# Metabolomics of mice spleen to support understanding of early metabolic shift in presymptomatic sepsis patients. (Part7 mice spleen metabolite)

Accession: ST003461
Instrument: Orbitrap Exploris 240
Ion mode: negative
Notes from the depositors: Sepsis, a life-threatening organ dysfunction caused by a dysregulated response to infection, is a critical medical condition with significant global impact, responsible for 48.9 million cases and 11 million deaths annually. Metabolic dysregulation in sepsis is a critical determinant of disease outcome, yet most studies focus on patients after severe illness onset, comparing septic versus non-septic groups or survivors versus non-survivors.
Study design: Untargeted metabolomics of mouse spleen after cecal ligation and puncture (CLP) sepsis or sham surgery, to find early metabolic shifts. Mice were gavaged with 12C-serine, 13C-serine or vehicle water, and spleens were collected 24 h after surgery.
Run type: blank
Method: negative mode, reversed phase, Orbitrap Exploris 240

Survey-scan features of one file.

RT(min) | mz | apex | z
4.03 | 336.235 | 5.1e4 | -
4.03 | 267.012 | 4.8e4 | -
4.03 | 157.931 | 4.2e4 | -
4.03 | 185.947 | 3.6e4 | -
4.03 | 300.992 | 3.6e4 | -
4.03 | 302.989 | 3.5e4 | -
4.03 | 278.049 | 3.1e4 | -
4.03 | 751.867 | 2.8e4 | 1
4.03 | 589.941 | 2.8e4 | -
4.03 | 702.096 | 2.6e4 | -
4.03 | 294.840 | 2.4e4 | -
4.03 | 233.051 | 2.3e4 | -
4.03 | 288.021 | 2.2e4 | -
4.04 | 187.861 | 6.7e4 | -
4.04 | 193.877 | 4.3e4 | -
4.04 | 274.037 | 3.8e4 | -
4.04 | 92.920 | 3.8e4 | -
4.04 | 175.942 | 3.7e4 | -
4.04 | 352.054 | 3.6e4 | -
4.04 | 203.889 | 3.4e4 | -
4.04 | 172.830 | 3.1e4 | -
4.04 | 305.870 | 3.0e4 | -
4.04 | 493.211 | 2.9e4 | -
4.04 | 240.076 | 2.6e4 | -
4.04 | 593.936 | 2.5e4 | -
4.04 | 604.949 | 2.3e4 | -
4.04 | 130.875 | 2.2e4 | -
4.04 | 398.059 | 2.2e4 | -
4.05 | 153.900 | 5.4e4 | -
4.05 | 185.845 | 3.8e4 | -
4.05 | 288.081 | 2.4e4 | -
4.10 | 103.920 | 6.0e4 | -
4.10 | 119.907 | 3.3e4 | -
4.10 | 101.934 | 2.5e4 | -
4.11 | 145.941 | 4.6e4 | -
4.15 | 466.792 | 4.8e4 | -
4.15 | 613.718 | 2.6e4 | -
4.16 | 125.899 | 6.4e4 | -
4.16 | 500.785 | 4.8e4 | -
4.16 | 654.720 | 4.3e4 | 1
